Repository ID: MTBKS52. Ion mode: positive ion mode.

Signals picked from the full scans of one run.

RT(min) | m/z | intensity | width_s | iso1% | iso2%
19.27 | 112.968 | 8.3e0 | 3 | - | -
19.28 | 113.965 | 4.6e1 | 11 | - | -
19.28 | 143.963 | 3.3e1 | 5 | - | -
19.28 | 156.966 | 4.1e0 | 4 | - | -
19.29 | 163.941 | 1.6e1 | 4 | - | -
19.30 | 145.933 | 3.9e1 | 5 | - | -
19.30 | 131.945 | 7.1e0 | 3 | - | -
19.31 | 135.952 | 3.7e1 | 9 | - | -
19.31 | 414.749 | 8.6e0 | 8 | - | -
19.32 | 105.965 | 4.1e0 | 9 | - | -
19.36 | 453.776 | 8.1e0 | 3 | - | -
19.36 | 101.952 | 7.1e0 | 4 | - | -
19.37 | 158.969 | 6.2e1 | 4 | - | -
19.37 | 103.952 | 2.0e0 | 5 | - | -
19.40 | 145.938 | 4.5e1 | 7 | - | -
19.42 | 158.966 | 5.5e1 | 4 | - | -
19.42 | 149.965 | 8.8e0 | 2 | - | -
19.43 | 235.878 | 7.1e0 | 5 | - | -
19.43 | 114.070 | 5.1e0 | 9 | - | -
